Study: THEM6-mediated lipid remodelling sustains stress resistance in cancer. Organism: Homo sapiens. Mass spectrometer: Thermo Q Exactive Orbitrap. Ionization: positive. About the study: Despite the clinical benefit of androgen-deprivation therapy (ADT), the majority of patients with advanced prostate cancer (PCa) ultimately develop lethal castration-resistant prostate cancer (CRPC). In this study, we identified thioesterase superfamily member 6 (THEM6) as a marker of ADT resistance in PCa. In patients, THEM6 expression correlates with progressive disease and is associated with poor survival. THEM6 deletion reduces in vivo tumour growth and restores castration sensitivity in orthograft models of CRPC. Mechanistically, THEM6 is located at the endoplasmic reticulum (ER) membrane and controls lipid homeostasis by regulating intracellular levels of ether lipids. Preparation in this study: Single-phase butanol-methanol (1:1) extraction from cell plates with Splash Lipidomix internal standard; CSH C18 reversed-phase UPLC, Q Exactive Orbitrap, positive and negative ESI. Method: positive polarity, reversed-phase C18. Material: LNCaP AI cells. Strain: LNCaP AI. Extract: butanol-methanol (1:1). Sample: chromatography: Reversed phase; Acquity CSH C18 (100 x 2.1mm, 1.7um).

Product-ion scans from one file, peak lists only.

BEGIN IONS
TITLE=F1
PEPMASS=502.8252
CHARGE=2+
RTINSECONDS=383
87.8995 3
88.1121 17
91.3748 4
101.4811 4
164.9301 25
196.1716 3
251.6144 3
266.8788 20
284.8887 61
304.0671 3
306.8703 15
368.8273 27
382.8658 4
386.8368 100
404.8481 85
471.3525 3
728.4852 4
END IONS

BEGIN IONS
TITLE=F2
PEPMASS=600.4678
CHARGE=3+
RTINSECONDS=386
126.2937 4
133.0858 25
142.1199 4
144.3826 4
151.4963 4
177.1120 10
185.5735 5
190.3431 4
274.3197 5
323.2037 6
386.8388 26
404.8479 100
415.2533 43
600.4747 9
1355.9921 9
1415.5098 8
END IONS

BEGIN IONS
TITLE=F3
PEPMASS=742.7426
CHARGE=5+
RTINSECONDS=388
348.9059 6
481.9100 8
510.7689 7
528.7816 45
546.7911 100
626.7542 10
644.7748 14
1294.5194 9
1796.8467 10
2732.0601 11
END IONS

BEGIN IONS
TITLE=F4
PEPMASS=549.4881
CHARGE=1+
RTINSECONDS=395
57.0703 15
81.0700 13
83.0859 16
95.0857 17
394.2345 12
549.4841 100
END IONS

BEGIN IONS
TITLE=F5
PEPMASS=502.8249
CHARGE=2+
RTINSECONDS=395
88.1122 22
91.3669 11
115.8435 3
156.8035 4
164.9303 31
266.8780 19
272.5261 4
273.9201 4
279.5673 4
284.8889 52
306.8702 14
368.8260 26
386.8383 100
399.2146 4
404.8477 78
415.6546 3
541.3704 3
553.0829 4
END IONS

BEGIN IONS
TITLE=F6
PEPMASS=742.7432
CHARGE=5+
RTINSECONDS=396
262.3341 6
377.8239 7
459.3403 8
528.7741 66
546.7877 100
644.7695 25
730.6756 9
768.7687 9
984.1611 8
2024.9398 10
3353.5427 11
END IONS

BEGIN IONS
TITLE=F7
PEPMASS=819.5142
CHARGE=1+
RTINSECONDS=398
120.9663 18
245.8106 15
339.2899 28
361.2735 20
443.0719 16
459.2458 54
481.2322 100
483.2484 22
491.0082 14
517.3961 15
END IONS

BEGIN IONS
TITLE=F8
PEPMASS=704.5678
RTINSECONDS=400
184.0735 100
185.0767 5
186.0782 4
END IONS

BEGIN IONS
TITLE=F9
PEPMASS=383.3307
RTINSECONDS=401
142.9482 14
164.9302 100
244.8966 6
247.2439 3
262.9070 13
266.8784 54
284.8886 67
365.3202 8
383.3311 73
END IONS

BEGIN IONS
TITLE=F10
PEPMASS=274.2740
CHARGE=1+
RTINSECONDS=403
91.3682 2
136.0945 1
177.0461 1
274.2741 100
END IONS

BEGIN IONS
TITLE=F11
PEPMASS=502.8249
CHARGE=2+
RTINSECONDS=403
78.7139 2
88.1122 25
91.3675 7
146.3519 3
163.3576 3
164.9304 21
266.8787 17
284.8889 57
306.8710 5
327.2845 3
368.8261 18
386.1754 4
386.8372 100
404.8486 70
END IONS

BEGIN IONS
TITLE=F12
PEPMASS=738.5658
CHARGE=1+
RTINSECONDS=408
59.0496 4
133.1388 3
173.8146 2
184.0733 100
216.0254 3
286.1402 3
496.6956 3
END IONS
